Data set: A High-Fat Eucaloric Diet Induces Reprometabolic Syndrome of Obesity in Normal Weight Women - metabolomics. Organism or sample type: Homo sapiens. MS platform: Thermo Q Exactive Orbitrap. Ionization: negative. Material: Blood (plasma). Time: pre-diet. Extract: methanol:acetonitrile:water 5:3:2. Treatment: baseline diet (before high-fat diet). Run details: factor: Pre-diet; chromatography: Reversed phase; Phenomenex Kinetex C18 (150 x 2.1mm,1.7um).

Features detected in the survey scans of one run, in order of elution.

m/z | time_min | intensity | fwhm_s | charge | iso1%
320.138 | 3.63 | 9.4e4 | 16 | - | -
284.127 | 3.63 | 8.5e4 | 33 | - | -
151.070 | 3.63 | 8.5e4 | 19 | - | -
140.985 | 3.63 | 5.6e4 | 2 | - | -
92.013 | 3.64 | 7.2e4 | 16 | - | -
195.042 | 3.64 | 5.5e4 | 2 | - | -
311.296 | 3.64 | 9.7e4 | 2 | - | -
201.097 | 3.64 | 8.7e4 | 20 | - | -
200.077 | 3.64 | 5.8e4 | 6 | - | -
227.069 | 3.65 | 1.7e5 | 30 | - | -
248.080 | 3.65 | 1.2e5 | 7 | - | -
317.127 | 3.65 | 9.9e4 | 11 | - | -
246.100 | 3.65 | 8.0e4 | 19 | - | -
245.116 | 3.65 | 9.1e4 | 9 | - | -
296.127 | 3.65 | 8.7e4 | 8 | - | -
128.009 | 3.65 | 7.7e4 | 8 | - | -
826.561 | 3.65 | 6.4e4 | 2 | - | -
175.025 | 3.66 | 1.4e5 | 13 | - | -
239.069 | 3.66 | 1.0e5 | 26 | - | -
280.096 | 3.66 | 7.8e4 | 6 | - | -
82.016 | 3.66 | 7.4e4 | 4 | - | -
150.030 | 3.66 | 4.5e5 | 15 | - | -
132.038 | 3.66 | 4.4e5 | 14 | - | -
65.997 | 3.66 | 4.4e5 | 29 | - | -
132.019 | 3.66 | 4.2e5 | 14 | - | -
182.046 | 3.66 | 4.2e5 | 14 | - | -
118.003 | 3.66 | 4.1e5 | 7 | - | -
123.030 | 3.66 | 3.9e5 | 13 | - | -
119.024 | 3.66 | 3.7e5 | 22 | - | -
174.041 | 3.66 | 3.6e5 | 13 | - | -
121.027 | 3.66 | 3.5e5 | 13 | - | -
84.008 | 3.66 | 3.3e5 | 54 | - | -
141.020 | 3.66 | 3.3e5 | 8 | - | -
197.057 | 3.66 | 3.3e5 | 14 | - | -
123.019 | 3.66 | 3.2e5 | 36 | - | -
158.054 | 3.66 | 3.1e5 | 15 | - | -
200.057 | 3.66 | 3.1e5 | 36 | - | -
137.046 | 3.66 | 3.1e5 | 45 | - | -
279.112 | 3.66 | 3.0e5 | 14 | - | -
186.041 | 3.66 | 3.0e5 | 13 | - | -
185.057 | 3.66 | 2.8e5 | 14 | - | -
163.025 | 3.66 | 2.8e5 | 7 | - | -
98.035 | 3.66 | 2.8e5 | 15 | - | -
85.003 | 3.66 | 2.7e5 | 25 | - | -
102.008 | 3.66 | 2.7e5 | 3 | - | -
145.015 | 3.66 | 2.6e5 | 7 | - | -
79.029 | 3.66 | 2.6e5 | 16 | - | -
133.014 | 3.66 | 2.4e5 | 7 | - | -
144.019 | 3.66 | 2.4e5 | 7 | - | -
108.032 | 3.66 | 2.2e5 | 14 | - | -
136.014 | 3.66 | 2.2e5 | 21 | - | -
158.035 | 3.66 | 2.1e5 | 25 | - | -
135.019 | 3.66 | 2.1e5 | 29 | - | -
156.031 | 3.66 | 2.0e5 | 7 | - | -
181.051 | 3.66 | 1.9e5 | 25 | - | -
162.030 | 3.66 | 1.9e5 | 15 | - | -
209.058 | 3.66 | 1.7e5 | 14 | - | -
162.041 | 3.66 | 1.7e5 | 9 | - | -
215.068 | 3.66 | 1.6e5 | 14 | - | -
185.046 | 3.66 | 1.5e5 | 15 | - | -
212.057 | 3.66 | 1.5e5 | 14 | - | -
176.046 | 3.66 | 1.5e5 | 40 | - | -
144.030 | 3.66 | 1.5e5 | 7 | - | -
93.019 | 3.66 | 1.5e5 | 7 | - | -
132.030 | 3.66 | 1.5e5 | 13 | - | -
121.014 | 3.66 | 1.5e5 | 13 | - | -
171.030 | 3.66 | 1.4e5 | 22 | - | -
130.027 | 3.66 | 1.3e5 | 15 | - | -
105.019 | 3.66 | 1.3e5 | 2 | - | -
198.042 | 3.66 | 1.3e5 | 21 | - | -
126.030 | 3.66 | 1.3e5 | 20 | - | -
148.014 | 3.66 | 1.2e5 | 9 | - | -
205.966 | 3.66 | 1.2e5 | 11 | - | -
140.024 | 3.66 | 1.2e5 | 8 | - | -
203.068 | 3.66 | 1.2e5 | 39 | - | -
262.085 | 3.66 | 1.2e5 | 27 | - | -
160.025 | 3.66 | 1.2e5 | 7 | - | -
168.031 | 3.66 | 1.2e5 | 15 | - | -
190.036 | 3.66 | 1.2e5 | 6 | - | -
157.015 | 3.66 | 1.1e5 | 4 | - | -
204.052 | 3.66 | 1.1e5 | 24 | - | -
142.015 | 3.66 | 1.1e5 | 3 | - | -
183.042 | 3.66 | 1.1e5 | 6 | - | -
124.998 | 3.66 | 9.9e4 | 45 | - | -
171.042 | 3.66 | 9.7e4 | 7 | - | -
221.058 | 3.66 | 9.3e4 | 10 | - | -
129.019 | 3.66 | 9.3e4 | 5 | - | -
309.122 | 3.66 | 8.9e4 | 30 | - | -
103.016 | 3.66 | 8.8e4 | 4 | - | -
225.053 | 3.66 | 8.6e4 | 2 | - | -
187.037 | 3.66 | 8.5e4 | 12 | - | -
180.041 | 3.66 | 8.4e4 | 20 | - | -
203.105 | 3.66 | 8.0e4 | 6 | - | -
137.939 | 3.66 | 8.0e4 | 7 | - | -
162.054 | 3.66 | 8.0e4 | 13 | - | -
254.080 | 3.66 | 8.0e4 | 11 | - | -
139.014 | 3.66 | 7.5e4 | 14 | - | -
109.014 | 3.66 | 7.4e4 | 5 | - | -
165.018 | 3.66 | 7.3e4 | 2 | - | -
242.080 | 3.66 | 7.2e4 | 3 | - | -
201.041 | 3.66 | 6.9e4 | 2 | - | -
175.073 | 3.66 | 6.8e4 | 4 | - | -
96.044 | 3.66 | 6.5e4 | 3 | - | -
176.065 | 3.66 | 6.2e4 | 9 | - | -
213.097 | 3.66 | 6.0e4 | 7 | - | -
116.923 | 3.67 | 4.5e5 | 9 | - | -
116.933 | 3.67 | 3.4e5 | 4 | - | -
114.008 | 3.67 | 1.5e5 | 13 | - | -
306.123 | 3.67 | 7.8e4 | 3 | - | -
117.931 | 3.68 | 8.4e4 | 11 | - | -
148.025 | 3.68 | 8.2e4 | 6 | - | -
192.052 | 3.68 | 6.1e4 | 4 | - | -
223.074 | 3.68 | 4.5e5 | 37 | - | -
182.950 | 3.68 | 1.7e5 | 15 | - | -
153.030 | 3.68 | 6.7e4 | 7 | - | -
175.081 | 3.68 | 5.9e4 | 10 | - | -
123.038 | 3.69 | 1.2e5 | 15 | - | -
159.942 | 3.69 | 9.5e4 | 12 | - | -
236.069 | 3.69 | 9.2e4 | 20 | - | -
267.100 | 3.69 | 9.5e4 | 12 | - | -
154.025 | 3.69 | 4.8e4 | 3 | - | -
206.076 | 3.70 | 6.6e4 | 4 | - | -
238.093 | 3.70 | 6.4e4 | 9 | - | -
140.939 | 3.70 | 1.1e5 | 10 | - | -
212.077 | 3.70 | 7.7e4 | 4 | - | -
106.028 | 3.70 | 6.7e4 | 2 | - | -
66.016 | 3.70 | 6.2e4 | 3 | - | -
213.053 | 3.71 | 1.3e5 | 14 | - | -
106.070 | 3.71 | 8.3e4 | 3 | - | -
220.084 | 3.71 | 7.1e4 | 9 | - | -
262.988 | 3.71 | 8.3e4 | 10 | - | -
79.016 | 3.71 | 5.4e4 | 3 | - | -
124.058 | 3.71 | 5.2e4 | 6 | - | -
158.059 | 3.72 | 5.8e4 | 3 | - | -
77.013 | 3.73 | 1.1e5 | 47 | - | -
112.014 | 3.73 | 8.9e4 | 16 | - | -
142.943 | 3.73 | 7.9e4 | 5 | - | -
160.087 | 3.73 | 7.3e4 | 6 | - | -
119.932 | 3.73 | 6.4e4 | 8 | - | -
132.922 | 3.73 | 2.2e5 | 10 | - | -
100.925 | 3.73 | 8.9e4 | 8 | - | -
76.987 | 3.73 | 8.6e4 | 3 | - | -
106.051 | 3.73 | 7.7e4 | 3 | - | -
96.044 | 3.73 | 6.1e4 | 4 | - | -
106.048 | 3.73 | 5.5e4 | 3 | - | -
174.933 | 3.74 | 9.0e4 | 8 | - | -
106.011 | 3.74 | 8.4e4 | 4 | - | -
156.944 | 3.74 | 2.1e5 | 11 | - | -
201.957 | 3.74 | 1.5e5 | 11 | - | -
185.074 | 3.74 | 1.2e5 | 4 | - | -
178.066 | 3.74 | 1.2e5 | 2 | - | -
192.082 | 3.74 | 9.9e4 | 4 | - | -
365.219 | 3.74 | 8.9e4 | 2 | - | -
137.071 | 3.74 | 8.2e4 | 18 | - | -
139.069 | 3.74 | 5.9e4 | 2 | - | -
139.061 | 3.74 | 5.7e4 | 3 | - | -
346.993 | 3.75 | 4.8e5 | 3 | 1 | 11
885.551 | 3.75 | 2.7e5 | 3 | 1 | 55
595.495 | 3.75 | 2.3e5 | 6 | 1 | 37
194.049 | 3.75 | 1.9e5 | 2 | - | -
744.556 | 3.75 | 1.9e5 | 4 | 1 | 57
134.893 | 3.75 | 1.8e5 | 2 | - | -
534.355 | 3.75 | 8.7e4 | 2 | - | -
594.376 | 3.75 | 7.1e4 | 2 | - | -
765.551 | 3.75 | 7.0e4 | 6 | - | -
253.217 | 3.75 | 6.8e4 | 11 | - | -
125.071 | 3.75 | 6.3e4 | 2 | - | -
850.490 | 3.75 | 6.0e4 | 3 | - | -
857.519 | 3.75 | 5.7e4 | 2 | - | -
700.530 | 3.75 | 2.2e5 | 4 | 1 | 43
922.492 | 3.75 | 2.0e5 | 3 | 1 | 46
794.572 | 3.75 | 2.0e5 | 3 | 1 | 51
288.073 | 3.75 | 1.8e5 | 1 | - | -
820.608 | 3.75 | 1.2e5 | 3 | - | -
752.562 | 3.75 | 1.0e5 | 3 | - | -
848.476 | 3.75 | 1.0e5 | 4 | 1 | 51
748.528 | 3.75 | 9.2e4 | 2 | - | -
453.272 | 3.75 | 9.1e4 | 8 | - | -
898.492 | 3.75 | 5.8e4 | 5 | - | -
742.540 | 3.76 | 5.9e4 | 3 | - | -
161.913 | 3.76 | 5.4e4 | 2 | - | -
766.543 | 3.76 | 5.2e4 | 3 | - | -
792.577 | 3.77 | 4.5e5 | 6 | 1 | 49
160.935 | 3.77 | 3.7e5 | 5 | - | -
816.577 | 3.77 | 2.9e5 | 6 | 1 | 38
818.592 | 3.77 | 2.6e5 | 6 | 1 | 53
871.692 | 3.77 | 5.8e4 | 5 | - | -
94.508 | 3.77 | 5.6e4 | 3 | - | -
722.514 | 3.77 | 5.5e4 | 3 | - | -
256.847 | 3.78 | 4.5e5 | 3 | - | -
890.593 | 3.78 | 3.1e5 | 5 | 1 | 46
351.203 | 3.78 | 2.1e5 | 2 | - | -
257.847 | 3.78 | 9.4e4 | 3 | - | -
174.886 | 3.78 | 8.5e4 | 2 | - | -
201.906 | 3.78 | 8.5e4 | 3 | - | -
164.034 | 3.78 | 8.0e4 | 2 | - | -
96.066 | 3.78 | 7.1e4 | 5 | - | -
207.106 | 3.78 | 6.4e4 | 5 | - | -
300.157 | 3.78 | 5.6e4 | 1 | - | -
821.611 | 3.78 | 5.3e4 | 4 | - | -
